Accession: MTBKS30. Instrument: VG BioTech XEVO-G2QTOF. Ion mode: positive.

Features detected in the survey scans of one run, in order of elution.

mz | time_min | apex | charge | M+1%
276.057 | 2.25 | 1.9e2 | - | -
113.964 | 2.25 | 1.5e2 | - | -
327.103 | 2.25 | 2.0e2 | - | -
276.049 | 2.25 | 1.5e2 | - | -
167.073 | 2.25 | 1.2e2 | - | -
157.049 | 2.26 | 2.9e2 | - | -
141.962 | 2.26 | 1.9e2 | - | -
335.128 | 2.27 | 1.5e2 | - | -
289.089 | 2.27 | 1.3e2 | - | -
317.121 | 2.27 | 1.1e2 | - | -
192.064 | 2.27 | 4.0e2 | - | -
190.088 | 2.27 | 2.1e2 | - | -
539.202 | 2.27 | 2.1e2 | - | -
127.037 | 2.27 | 1.7e2 | - | -
341.088 | 2.27 | 1.3e2 | - | -
398.182 | 2.27 | 1.3e2 | - | -
103.054 | 2.28 | 2.6e2 | - | -
192.068 | 2.28 | 2.3e2 | - | -
171.989 | 2.29 | 1.4e2 | - | -
182.989 | 2.29 | 1.4e2 | - | -
181.076 | 2.30 | 2.7e2 | - | -
202.957 | 2.30 | 2.1e2 | - | -
362.145 | 2.30 | 1.8e2 | - | -
128.952 | 2.30 | 2.7e2 | - | -
237.086 | 2.30 | 1.8e2 | - | -
195.118 | 2.30 | 1.4e2 | - | -
165.054 | 2.30 | 1.2e2 | - | -
245.097 | 2.31 | 1.7e2 | - | -
156.964 | 2.31 | 1.2e2 | - | -
139.077 | 2.31 | 1.1e2 | - | -
182.984 | 2.31 | 2.3e2 | - | -
158.572 | 2.31 | 1.9e2 | - | -
168.065 | 2.32 | 2.4e2 | - | -
415.102 | 2.32 | 1.7e2 | - | -
136.073 | 2.32 | 1.7e2 | - | -
135.569 | 2.32 | 1.6e2 | - | -
139.003 | 2.33 | 1.5e2 | - | -
202.951 | 2.33 | 3.4e2 | - | -
111.011 | 2.33 | 1.5e2 | - | -
171.149 | 2.34 | 3.2e2 | - | -
485.210 | 2.34 | 1.5e2 | - | -
141.956 | 2.36 | 3.7e2 | - | -
589.241 | 2.36 | 1.5e2 | - | -
605.232 | 2.37 | 3.9e2 | - | -
130.971 | 2.37 | 1.8e2 | - | -
154.992 | 2.37 | 1.5e2 | - | -
384.116 | 2.37 | 1.4e2 | - | -
112.016 | 2.37 | 1.3e2 | - | -
151.033 | 2.37 | 1.3e2 | - | -
186.956 | 2.37 | 2.7e2 | - | -
227.100 | 2.37 | 2.4e2 | - | -
449.225 | 2.37 | 1.2e2 | - | -
418.173 | 2.37 | 1.7e2 | - | -
113.965 | 2.37 | 1.5e2 | - | -
384.108 | 2.38 | 1.6e2 | - | -
227.106 | 2.38 | 1.4e2 | - | -
130.053 | 2.38 | 1.3e2 | - | -
200.093 | 2.38 | 1.8e2 | - | -
252.145 | 2.38 | 1.6e2 | - | -
367.102 | 2.38 | 1.1e2 | - | -
202.949 | 2.38 | 4.1e2 | - | -
110.019 | 2.38 | 3.1e2 | - | -
157.046 | 2.38 | 2.0e2 | - | -
181.084 | 2.38 | 1.4e2 | - | -
193.091 | 2.39 | 1.3e2 | - | -
335.109 | 2.39 | 1.2e2 | - | -
129.054 | 2.39 | 2.0e2 | - | -
181.049 | 2.39 | 1.9e2 | - | -
169.052 | 2.39 | 1.7e2 | - | -
374.111 | 2.39 | 1.4e2 | - | -
129.016 | 2.39 | 1.3e2 | - | -
175.061 | 2.40 | 2.5e2 | - | -
371.067 | 2.40 | 1.7e2 | - | -
193.081 | 2.40 | 1.4e2 | - | -
148.064 | 2.40 | 1.1e2 | - | -
467.050 | 2.40 | 2.6e2 | - | -
158.074 | 2.40 | 2.2e2 | - | -
307.082 | 2.40 | 1.8e2 | - | -
308.097 | 2.40 | 1.7e2 | - | -
90.053 | 2.40 | 1.1e2 | - | -
199.058 | 2.40 | 1.1e2 | - | -
184.984 | 2.40 | 1.1e2 | - | -
355.110 | 2.40 | 3.2e2 | - | -
139.038 | 2.40 | 3.0e2 | - | -
171.065 | 2.40 | 2.9e2 | - | -
355.095 | 2.40 | 2.7e2 | - | -
411.075 | 2.40 | 2.3e2 | - | -
131.069 | 2.40 | 1.6e2 | - | -
111.041 | 2.40 | 1.5e2 | - | -
89.506 | 2.40 | 1.2e2 | - | -
184.097 | 2.41 | 3.1e2 | - | -
169.980 | 2.41 | 1.9e2 | - | -
331.081 | 2.41 | 1.5e2 | - | -
147.043 | 2.41 | 1.3e2 | - | -
454.165 | 2.41 | 1.3e2 | - | -
171.067 | 2.41 | 2.9e2 | - | -
342.209 | 2.41 | 1.6e2 | - | -
113.060 | 2.42 | 1.7e2 | - | -
199.061 | 2.42 | 1.2e2 | - | -
111.019 | 2.43 | 2.6e2 | - | -
182.080 | 2.43 | 1.6e2 | - | -
467.039 | 2.43 | 1.3e2 | - | -
387.090 | 2.43 | 1.5e2 | - | -
155.033 | 2.44 | 3.0e2 | - | -
467.058 | 2.44 | 2.4e2 | - | -
111.045 | 2.44 | 1.7e2 | - | -
709.195 | 2.45 | 3.4e2 | - | -
442.192 | 2.45 | 1.4e2 | - | -
175.059 | 2.45 | 3.7e2 | - | -
182.984 | 2.45 | 2.3e2 | - | -
709.212 | 2.45 | 2.0e2 | - | -
147.065 | 2.45 | 1.3e2 | - | -
157.050 | 2.46 | 3.6e2 | - | -
547.144 | 2.46 | 1.7e2 | - | -
467.048 | 2.46 | 1.6e2 | - | -
308.090 | 2.46 | 1.6e2 | - | -
727.206 | 2.46 | 3.1e2 | - | -
112.078 | 2.46 | 2.3e2 | - | -
203.135 | 2.46 | 2.0e2 | - | -
355.154 | 2.46 | 1.9e2 | - | -
327.110 | 2.46 | 1.9e2 | - | -
388.123 | 2.46 | 1.4e2 | - | -
387.110 | 2.46 | 1.4e2 | - | -
353.093 | 2.47 | 2.1e2 | - | -
369.079 | 2.47 | 1.7e2 | - | -
727.231 | 2.47 | 1.4e2 | - | -
147.046 | 2.47 | 1.2e2 | - | -
337.092 | 2.48 | 3.1e2 | - | -
372.231 | 2.48 | 2.2e2 | - | -
372.103 | 2.48 | 2.3e2 | - | -
181.087 | 2.48 | 2.3e2 | - | -
111.985 | 2.48 | 1.7e2 | - | -
372.222 | 2.48 | 1.6e2 | - | -
148.063 | 2.48 | 1.1e2 | - | -
409.059 | 2.48 | 1.1e2 | - | -
273.074 | 2.48 | 1.1e2 | - | -
181.049 | 2.48 | 3.1e2 | - | -
284.166 | 2.48 | 1.8e2 | - | -
151.037 | 2.49 | 1.8e2 | - | -
94.046 | 2.49 | 1.6e2 | - | -
112.016 | 2.49 | 1.5e2 | - | -
388.113 | 2.49 | 1.1e2 | - | -
387.095 | 2.49 | 1.1e2 | - | -
158.002 | 2.49 | 2.1e2 | - | -
193.078 | 2.49 | 2.0e2 | - | -
113.964 | 2.49 | 1.9e2 | - | -
135.042 | 2.49 | 1.7e2 | - | -
396.129 | 2.49 | 1.7e2 | - | -
319.078 | 2.49 | 1.6e2 | - | -
387.120 | 2.49 | 1.5e2 | - | -
370.091 | 2.49 | 1.3e2 | - | -
606.224 | 2.49 | 1.2e2 | - | -
141.959 | 2.49 | 3.4e2 | - | -
393.060 | 2.49 | 1.1e2 | - | -
709.187 | 2.50 | 2.4e2 | - | -
192.065 | 2.50 | 1.8e2 | - | -
143.069 | 2.50 | 1.8e2 | - | -
120.079 | 2.50 | 1.3e2 | - | -
194.079 | 2.50 | 1.2e2 | - | -
171.992 | 2.50 | 2.0e2 | - | -
235.061 | 2.50 | 2.0e2 | - | -
643.151 | 2.50 | 1.2e2 | - | -
128.948 | 2.50 | 2.4e2 | - | -
327.109 | 2.50 | 2.1e2 | - | -
371.091 | 2.50 | 1.6e2 | - | -
235.143 | 2.51 | 3.1e2 | - | -
141.955 | 2.51 | 2.3e2 | - | -
370.079 | 2.51 | 1.2e2 | - | -
605.226 | 2.51 | 2.1e2 | - | -
199.989 | 2.51 | 1.3e2 | - | -
179.030 | 2.53 | 2.0e2 | - | -
212.065 | 2.55 | 1.8e2 | - | -
387.206 | 2.55 | 1.8e2 | - | -
137.061 | 2.55 | 1.7e2 | - | -
129.018 | 2.55 | 1.4e2 | - | -
371.103 | 2.55 | 1.3e2 | - | -
428.039 | 2.55 | 2.0e2 | - | -
127.074 | 2.55 | 1.3e2 | - | -
213.076 | 2.56 | 2.9e2 | - | -
105.070 | 2.56 | 1.8e2 | - | -
177.054 | 2.56 | 1.8e2 | - | -
207.047 | 2.56 | 3.0e2 | - | -
209.156 | 2.56 | 1.7e2 | - | -
137.056 | 2.56 | 1.5e2 | - | -
122.096 | 2.57 | 1.7e2 | - | -
413.087 | 2.57 | 1.4e2 | - | -
113.962 | 2.57 | 1.4e2 | - | -
281.097 | 2.57 | 4.0e2 | - | -
182.987 | 2.57 | 1.9e2 | - | -
258.081 | 2.57 | 1.3e2 | - | -
139.038 | 2.58 | 3.6e2 | - | -
319.143 | 2.58 | 1.2e2 | - | -
105.071 | 2.58 | 2.4e2 | - | -
184.986 | 2.58 | 1.1e2 | - | -
169.088 | 2.58 | 1.2e2 | - | -
149.930 | 2.58 | 1.2e2 | - | -
371.093 | 2.59 | 2.0e2 | - | -
517.158 | 2.59 | 1.2e2 | - | -
169.976 | 2.60 | 3.0e2 | - | -
341.141 | 2.60 | 1.8e2 | - | -
